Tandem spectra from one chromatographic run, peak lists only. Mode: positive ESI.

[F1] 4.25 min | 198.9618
[179.906 2856]
[174.970 8306]
[158.957 3303]
[157.967 10000]
[156.965 6162]
[140.957 3481]
[139.976 2769]
[139.957 3215]
[138.954 8306]
[134.947 5088]
[122.951 3750]
[120.950 3481]
[117.932 2769]
[96.935 4019]

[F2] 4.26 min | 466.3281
[412.290 5840]
[377.364 2773]
[338.257 2773]
[337.293 2428]
[337.254 10000]
[332.155 3064]
[320.245 4277]
[319.241 5317]
[319.126 2544]
[318.202 2659]
[316.858 2544]
[300.881 2544]
[294.877 2485]
[277.127 2717]
[267.182 2544]
[252.166 2428]
[241.163 2659]
[240.878 3525]
[228.191 2773]
[228.154 2947]
[227.183 3816]
[227.141 4392]
[216.188 2600]
[209.126 2428]
[207.157 2428]
[205.099 3525]
[197.134 2369]
[189.155 2544]
[186.153 2369]
[185.131 2369]
[159.113 3816]
[158.081 7632]
[135.124 2659]
[131.085 3005]
[107.087 3123]
[99.986 2369]

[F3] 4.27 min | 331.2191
[329.190 7092]
[320.168 4908]
[299.767 5999]
[293.917 9639]
[271.946 5092]
[267.162 4908]
[264.906 5821]
[245.923 6182]
[241.143 5092]
[230.846 5455]
[226.959 7453]
[221.096 8002]
[220.913 7819]
[220.171 9273]
[215.954 5999]
[209.051 4545]
[208.192 5455]
[206.167 8363]
[198.944 10000]
[169.019 7636]
[156.962 7453]
[155.008 8185]
[154.938 7275]
[152.056 5821]
[134.920 6548]
[126.094 6726]
[123.007 9090]
[122.090 5275]
[118.990 7819]
[98.060 9090]

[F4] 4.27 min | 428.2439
[417.685 5753]
[402.199 5339]
[397.868 5339]
[383.182 4519]
[375.862 7258]
[361.914 8763]
[361.108 4244]
[357.080 6025]
[351.435 5067]
[343.197 6025]
[337.894 4244]
[336.168 5753]
[328.902 4657]
[327.046 5205]
[317.223 4244]
[302.946 4110]
[286.873 4657]
[266.035 6300]
[256.147 5477]
[244.091 4792]
[232.986 5067]
[232.127 5205]
[199.073 3972]
[185.123 5890]
[179.122 4382]
[177.114 6710]
[157.109 5067]
[148.050 5615]
[145.060 4244]
[143.113 7668]
[133.088 10000]
[129.073 7944]
[117.091 5477]

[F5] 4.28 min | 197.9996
[188.119 2279]
[176.987 2786]
[176.969 2279]
[175.969 1836]
[174.974 10000]
[168.068 2025]
[158.969 2279]
[157.019 2532]
[156.982 3354]
[156.963 3354]
[141.958 3101]
[140.945 2722]
[138.954 5635]
[134.945 1202]
[125.013 2468]
[120.954 1898]
[118.920 2216]
[115.950 2025]
[106.990 2089]
[104.955 2532]
[103.969 2089]

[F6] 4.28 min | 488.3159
[472.294 7965]
[470.292 6777]
[466.812 6609]
[465.858 6437]
[448.858 5590]
[447.860 6609]
[447.190 6097]
[438.837 6097]
[434.097 10000]
[428.669 8133]
[423.268 7453]
[415.195 8133]
[413.288 5590]
[411.832 5762]
[409.021 6945]
[394.872 7285]
[392.786 6777]
[392.058 6097]
[385.230 7793]
[381.206 6777]
[379.161 5930]
[376.850 5762]
[374.859 7453]
[367.826 6777]
[352.002 5422]
[348.868 6945]
[343.813 6777]
[336.873 7117]
[335.968 8133]
[306.869 6609]
[285.122 6269]
[246.176 7793]
[212.925 5762]
[205.150 6097]
[205.093 6945]
[161.073 6097]

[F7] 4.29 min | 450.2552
[447.267 2715]
[447.228 6286]
[432.308 5430]
[430.898 5430]
[425.823 4288]
[403.234 3573]
[396.841 4003]
[393.304 4144]
[392.176 6145]
[390.247 4144]
[383.986 7717]
[370.223 7001]
[365.098 5000]
[362.214 5715]
[357.931 6575]
[355.878 3143]
[352.951 5430]
[347.992 7001]
[343.839 5860]
[339.087 3288]
[335.399 6286]
[335.221 3573]
[334.871 8288]
[315.146 5715]
[303.265 7858]
[288.108 4859]
[277.844 3573]
[257.081 4003]
[210.124 10000]
[177.111 5430]
[166.085 7001]
[146.095 6145]
[124.078 6431]

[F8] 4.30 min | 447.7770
[445.237 3120]
[444.724 3762]
[429.833 3853]
[428.699 4221]
[413.235 3210]
[403.302 4404]
[402.331 3853]
[402.016 3945]
[383.693 3853]
[381.867 3579]
[380.138 3303]
[377.361 3669]
[377.226 4221]
[375.913 2935]
[357.201 3394]
[353.995 3486]
[350.909 4863]
[342.839 3762]
[337.246 3762]
[336.917 3027]
[336.224 3394]
[327.810 3027]
[318.853 4036]
[303.327 3945]
[285.173 3669]
[283.080 3027]
[280.921 3394]
[267.124 3669]
[253.896 3945]
[214.013 3303]
[177.108 3210]
[159.041 4036]
[144.077 3303]
[140.143 4771]
[133.087 10000]
[103.060 3853]

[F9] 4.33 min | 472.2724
[470.268 9580]
[452.831 5776]
[447.897 5493]
[443.217 7182]
[414.692 5776]
[413.457 6056]
[413.249 5210]
[383.248 4930]
[380.891 5633]
[373.262 4930]
[372.389 5493]
[370.238 4930]
[363.950 5633]
[353.999 6762]
[353.310 5493]
[349.028 7888]
[334.900 5353]
[320.949 7888]
[287.149 4930]
[285.163 5070]
[283.113 4930]
[265.088 6622]
[229.132 5070]
[229.111 5070]
[228.133 6056]
[223.066 6902]
[206.135 5633]
[193.078 7322]
[166.097 10000]
[155.092 8028]
[143.115 5916]
[136.043 6056]
[124.084 6762]
[120.134 7748]
[117.091 7042]
[116.081 4790]

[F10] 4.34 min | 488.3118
[482.281 6984]
[480.796 4718]
[472.246 6039]
[471.282 6795]
[470.280 6228]
[452.280 6228]
[446.890 8872]
[442.824 10000]
[422.920 6039]
[421.876 6984]
[420.667 5286]
[419.142 4340]
[415.252 4529]
[413.266 6228]
[412.850 5096]
[404.349 8680]
[400.823 6417]
[377.376 6984]
[375.202 5096]
[371.077 9251]
[350.871 7737]
[337.253 6795]
[332.856 6984]
[329.025 9815]
[323.167 6228]
[316.153 6606]
[307.944 5660]
[304.135 7359]
[299.164 6417]
[250.145 4151]
[229.126 6417]
[200.161 4718]
[198.921 5849]
[177.114 3774]
[144.079 6795]
[102.056 8494]

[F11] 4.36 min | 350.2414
[338.885 3845]
[325.120 4614]
[312.969 3845]
[303.192 3845]
[296.163 3845]
[294.204 7583]
[293.194 4175]
[292.189 10000]
[290.885 6372]
[289.119 4614]
[275.060 4614]
[274.179 4944]
[269.170 4614]
[263.167 3516]
[258.931 3516]
[254.918 3516]
[251.924 4504]
[249.205 5713]
[246.898 4175]
[246.108 3955]
[236.141 3845]
[235.893 4834]
[220.984 4395]
[201.891 3625]
[195.929 5054]
[194.081 3955]
[172.057 4175]
[163.031 3955]
[162.090 4285]
[157.896 5273]
[150.087 3845]
[139.080 3955]
[129.098 3735]
[118.069 4614]
[101.023 3516]
[98.060 4395]

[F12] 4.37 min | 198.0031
[185.114 1752]
[179.138 1526]
[176.963 2485]
[175.977 2373]
[174.967 4011]
[167.903 2542]
[158.970 2937]
[157.002 961]
[156.963 10000]
[153.971 3276]
[151.948 1638]
[140.974 2485]
[139.957 1921]
[138.956 4294]
[134.945 2993]
[122.038 2712]
[121.969 2317]
[120.953 5195]
[118.929 2373]
[116.975 1978]
[115.052 1187]
[106.998 2937]
[46.017 1978]

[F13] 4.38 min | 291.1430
[274.938 6562]
[271.084 6409]
[270.855 6250]
[262.979 7034]
[256.153 7188]
[255.122 6875]
[246.945 6875]
[240.103 8750]
[238.093 7188]
[236.138 7188]
[233.093 6250]
[232.944 9375]
[228.046 7188]
[224.101 8909]
[223.102 9688]
[209.080 6875]
[205.094 7659]
[203.081 7034]
[202.134 7034]
[201.097 6250]
[196.130 7971]
[183.116 6721]
[173.135 8596]
[171.036 8750]
[168.055 7346]
[162.019 7034]
[160.130 6721]
[144.065 7812]
[123.080 7659]
[113.071 6250]
[108.859 6562]
[99.064 10000]

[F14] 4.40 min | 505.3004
[502.249 4561]
[483.966 2159]
[472.787 2561]
[472.264 2321]
[468.293 2800]
[462.702 2480]
[458.256 2159]
[425.211 3440]
[423.026 2800]
[419.228 3601]
[410.887 2720]
[410.815 2321]
[400.847 3120]
[398.273 3679]
[389.956 2561]
[385.457 2480]
[380.165 2800]
[374.844 2400]
[369.396 3679]
[347.165 2400]
[328.163 2959]
[325.124 3201]
[319.706 3440]
[293.167 2240]
[273.073 2959]
[245.134 4800]
[244.129 3601]
[239.111 2720]
[232.057 2959]
[200.136 2800]
[189.084 2720]
[174.084 2321]
[166.082 4241]
[144.077 10000]
[131.073 4399]
[127.965 3040]

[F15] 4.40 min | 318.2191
[316.185 8022]
[294.156 2558]
[294.057 3721]
[270.894 6861]
[269.033 4768]
[264.152 1860]
[263.183 1395]
[262.824 1279]
[260.105 3141]
[250.999 3024]
[246.901 4536]
[240.143 3721]
[236.903 4420]
[232.085 3837]
[221.117 4187]
[211.936 5116]
[206.044 4303]
[205.134 5116]
[202.032 3489]
[194.086 10000]
[192.095 3605]
[191.142 4884]
[181.067 4768]
[175.039 3837]
[170.102 4069]
[166.062 4069]
[164.072 3373]
[157.084 4536]
[144.153 2558]
[138.087 6513]
[133.051 4420]
[122.097 5464]
[120.864 1395]
[112.076 5464]
[107.087 5116]
[98.057 4884]

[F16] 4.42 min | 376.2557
[356.881 1913]
[356.223 3914]
[345.213 2000]
[331.217 2261]
[319.211 7129]
[318.209 6348]
[315.177 3044]
[302.163 3826]
[301.195 3652]
[300.236 8696]
[300.195 10000]
[290.895 3999]
[287.180 2087]
[274.216 2869]
[272.922 1826]
[272.886 2783]
[272.204 3652]
[265.094 2610]
[264.159 3999]
[260.198 2869]
[236.882 3044]
[235.200 1913]
[217.143 4783]
[211.100 3999]
[205.074 5132]
[204.137 3391]
[198.896 3391]
[198.874 2610]
[189.900 2695]
[187.118 2000]
[162.092 4348]
[146.987 3826]
[135.051 2869]
[134.066 2610]
[130.049 3740]
[93.088 3740]

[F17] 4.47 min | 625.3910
[623.372 3927]
[622.453 4820]
[622.319 3571]
[622.026 4643]
[606.135 3749]
[561.289 4820]
[552.282 3927]
[536.507 9286]
[533.290 4643]
[529.326 3571]
[526.281 5890]
[522.248 6961]
[519.246 4286]
[511.254 8212]
[504.271 5000]
[493.747 4106]
[479.283 7855]
[477.098 4643]
[464.874 8388]
[458.366 5890]
[449.217 5357]
[448.078 5890]
[441.292 6604]
[437.928 6604]
[428.822 5533]
[428.257 8388]
[423.698 8212]
[398.797 7141]
[361.195 7141]
[336.205 9286]
[277.177 10000]
[267.162 6427]
[244.094 9102]
[205.130 7318]
[204.151 6784]
[199.182 7498]

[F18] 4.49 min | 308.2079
[305.848 3000]
[290.118 2084]
[278.171 2917]
[276.157 3750]
[267.120 2417]
[266.161 2500]
[266.087 3167]
[263.153 2000]
[243.088 5083]
[239.161 4250]
[238.162 5083]
[232.170 3000]
[232.142 3667]
[224.871 2084]
[212.136 2084]
[211.126 3000]
[210.129 10000]
[197.116 2167]
[196.088 2000]
[195.105 667]
[190.977 3000]
[182.096 1917]
[168.853 1750]
[152.031 2834]
[150.060 4333]
[143.077 3667]
[139.087 3501]
[131.048 3083]
[112.988 3416]
[102.062 3083]
[98.060 2749]

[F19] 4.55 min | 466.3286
[464.754 1791]
[430.296 2627]
[414.285 2119]
[413.288 2239]
[412.286 10000]
[379.804 1582]
[376.344 1642]
[355.254 1642]
[338.256 7461]
[337.251 8179]
[320.244 2090]
[319.239 7910]
[318.200 1791]
[305.215 2954]
[304.937 1613]
[295.245 1851]
[265.191 2537]
[230.169 1493]
[228.154 1731]
[227.181 2209]
[227.142 6211]
[225.160 3792]
[217.154 1791]
[213.165 4688]
[212.153 2268]
[211.259 1553]
[211.146 1522]
[209.133 7134]
[197.138 2059]
[178.130 1522]
[161.133 2059]
[159.115 2954]
[158.082 5464]
[157.099 2000]
[147.118 2000]
[123.118 2896]

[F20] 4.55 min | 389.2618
[373.231 3594]
[345.819 5056]
[345.719 3933]
[318.156 4269]
[298.816 6855]
[288.902 4494]
[287.166 3933]
[284.155 3819]
[282.878 5056]
[281.868 4044]
[279.152 3708]
[275.093 4944]
[274.839 3594]
[271.897 5617]
[261.207 3483]
[260.201 10000]
[260.159 3594]
[248.941 4156]
[238.059 5167]
[233.083 5506]
[227.109 4156]
[217.019 6067]
[207.050 4044]
[203.824 3933]
[195.119 4044]
[192.142 4944]
[178.128 3933]
[177.096 5392]
[154.080 5056]
[149.135 3819]
[149.022 5617]
[137.097 4156]
[136.076 4269]
[112.995 4606]
[111.042 3819]
[102.038 6067]

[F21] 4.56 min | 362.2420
[330.858 2793]
[321.891 2133]
[320.899 2573]
[318.244 3823]
[318.211 2427]
[316.206 2573]
[315.202 2573]
[305.203 3750]
[304.185 2869]
[300.198 3088]
[288.889 3970]
[288.202 2206]
[287.186 2869]
[286.231 2500]
[272.945 2354]
[272.209 2869]
[272.097 2942]
[269.922 3750]
[260.950 3896]
[254.197 2354]
[246.191 3015]
[243.131 1985]
[234.184 10000]
[231.170 2942]
[220.165 2500]
[214.042 2279]
[175.123 3015]
[167.081 2279]
[139.040 2942]
[137.078 2206]
[130.047 3457]
[128.028 3823]
[123.064 7207]
[110.048 2059]
[101.955 2573]
[72.977 2500]

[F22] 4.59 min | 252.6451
[251.081 1866]
[247.195 2932]
[246.188 1267]
[234.947 10000]
[232.024 2467]
[230.994 2333]
[229.141 3201]
[226.941 2067]
[226.174 3000]
[220.141 1866]
[217.066 2000]
[216.938 5269]
[211.056 2067]
[207.985 1267]
[198.952 2067]
[198.930 5200]
[189.007 2467]
[188.078 3667]
[183.909 2932]
[176.003 1733]
[159.126 3000]
[159.078 2000]
[153.128 2067]
[146.114 1866]
[141.958 2666]
[140.136 1533]
[128.064 2134]

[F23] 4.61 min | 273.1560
[263.189 7383]
[263.166 10000]
[262.156 6768]
[245.094 7690]
[244.128 8154]
[242.921 7383]
[239.111 7231]
[236.989 7847]
[229.961 8613]
[227.928 7383]
[227.095 6924]
[225.172 6768]
[223.152 7231]
[223.131 6309]
[217.107 9229]
[203.926 7383]
[191.131 6924]
[189.097 7998]
[181.919 7539]
[181.136 6460]
[173.090 6152]
[173.004 6152]
[159.073 7539]
[158.121 6768]
[158.096 9077]
[120.034 6460]
[119.090 8154]
[113.987 6616]

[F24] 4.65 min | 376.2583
[376.253 3105]
[348.155 1515]
[344.227 2197]
[332.910 1553]
[323.754 1364]
[319.208 3372]
[319.165 2008]
[318.207 8750]
[308.905 1364]
[301.234 1364]
[301.202 2084]
[300.233 10000]
[300.195 5303]
[278.852 1553]
[275.222 1742]
[274.219 4431]
[272.198 1553]
[261.203 1326]
[260.219 1932]
[248.853 2122]
[242.902 1855]
[240.945 1895]
[240.918 1666]
[234.186 1553]
[228.133 1439]
[226.845 1439]
[218.153 1591]
[199.120 1818]
[176.075 1895]
[164.110 1855]
[163.099 1553]
[154.050 1401]
[150.030 1288]
[139.073 1704]
[136.057 1439]
[136.036 1855]

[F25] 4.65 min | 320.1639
[318.208 10000]
[296.211 2098]
[294.150 3035]
[290.121 2188]
[276.138 2769]
[268.129 2009]
[263.951 2233]
[262.137 1786]
[260.166 1830]
[259.152 2678]
[255.140 2590]
[253.107 2678]
[250.161 1830]
[246.188 1830]
[245.976 1830]
[244.123 2098]
[197.990 2009]
[186.109 2188]
[180.949 1920]
[159.030 2098]
[144.068 2366]
[136.131 2277]
[98.056 3169]

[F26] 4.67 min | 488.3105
[486.255 5431]
[473.301 4573]
[473.003 4860]
[472.240 5571]
[471.329 5715]
[470.288 10000]
[455.261 7572]
[448.133 5859]
[443.531 5000]
[427.701 5144]
[414.436 5571]
[414.270 4429]
[413.272 10000]
[413.242 4860]
[412.292 5859]
[410.753 8287]
[406.810 6430]
[394.836 5715]
[385.050 6003]
[379.362 4429]
[379.168 5144]
[377.225 4573]
[371.173 5431]
[344.802 6003]
[326.733 4573]
[319.161 5000]
[318.202 4573]
[262.121 4860]
[260.210 5288]
[241.966 6717]
[237.955 4717]
[212.087 5715]
[211.082 5144]
[210.978 4573]
[209.209 5000]
[98.975 4573]

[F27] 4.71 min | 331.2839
[326.115 1857]
[321.162 3071]
[320.165 2072]
[302.187 2715]
[302.156 1428]
[300.191 2214]
[266.879 2142]
[266.142 2500]
[261.206 2571]
[260.201 10000]
[228.244 2142]
[226.875 2285]
[225.928 3357]
[221.076 2142]
[220.919 3713]
[220.880 3428]
[219.151 1857]
[211.074 1786]
[206.893 2142]
[205.016 1929]
[195.027 2428]
[192.140 2000]
[167.115 2214]
[160.913 2214]
[159.121 2856]
[151.112 1929]
[150.090 3787]
[149.101 3643]
[136.915 3071]
[136.077 2856]
[113.987 3572]
[98.061 4214]
[58.038 4358]

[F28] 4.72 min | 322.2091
[300.101 956]
[292.188 1044]
[290.175 1400]
[281.124 933]
[272.206 956]
[265.165 1155]
[264.159 10000]
[256.905 933]
[247.186 2222]
[247.145 1801]
[246.741 1067]
[246.186 3999]
[246.150 9043]
[245.867 1533]
[235.127 911]
[222.133 1044]
[216.964 1289]
[215.182 1089]
[213.164 1044]
[206.152 4023]
[205.142 1133]
[189.113 1067]
[182.078 911]
[181.089 1222]
[181.071 1378]
[178.088 1245]
[172.107 1155]
[168.791 978]
[150.096 1000]
[148.077 1823]
[144.070 1067]
[137.080 911]
[130.108 978]
[123.068 1622]
[108.084 956]
[74.992 933]

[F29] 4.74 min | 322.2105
[314.181 685]
[291.176 1241]
[290.175 1841]
[290.124 714]
[278.180 714]
[266.161 714]
[265.162 2168]
[264.158 7803]
[264.116 685]
[247.189 1340]
[247.150 2710]
[246.185 7231]
[246.147 10000]
[239.187 699]
[234.187 1056]
[230.940 728]
[218.154 728]
[208.103 714]
[207.942 784]
[207.156 828]
[206.156 1512]
[206.083 913]
[204.130 913]
[194.071 884]
[192.062 1070]
[189.113 770]
[176.144 984]
[176.106 1027]
[163.056 670]
[161.091 714]
[160.080 1013]
[150.091 1812]
[145.840 714]
[129.104 685]
[123.068 2125]
[113.026 770]

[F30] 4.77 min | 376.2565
[358.201 1071]
[351.151 989]
[344.221 1044]
[320.215 1181]
[319.209 3076]
[318.206 10000]
[310.909 1456]
[301.229 1236]
[301.200 1841]
[300.233 8213]
[300.198 5303]
[274.209 989]
[272.199 3708]
[262.956 1071]
[260.201 2693]
[258.182 1099]
[255.179 1318]
[251.826 1208]
[246.189 1373]
[234.184 1044]
[232.165 1099]
[222.157 1538]
[221.206 961]
[220.206 1126]
[205.145 1016]
[194.077 961]
[192.937 1099]
[191.150 1071]
[191.065 961]
[185.098 1401]
[181.072 1292]
[144.081 1044]
[140.077 1016]
[124.075 989]
[123.071 1208]
[119.083 1099]

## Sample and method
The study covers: Acropora, Porites
Acquired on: maXis
Study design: Coral holobionts on remote reef islands were sampled along transects across the interface with competing algae or other corals. Samples A to E run from coral, through the interaction zone, into the competitor. The study tests how self versus non-self interactions change the coral metabolome.
Preparation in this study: Tissue discs extracted in 70% methanol/30% water; Bruker maXis qTOF, water-acetonitrile gradient with 0.1% formic acid, 0.5 ml/min, positive mode data-dependent MS/MS.
Setting: Flint island
Transect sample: A
Material: coral or algae tissue disc
Method: maXis qTOF positive mode
Extract: 70% methanol
Data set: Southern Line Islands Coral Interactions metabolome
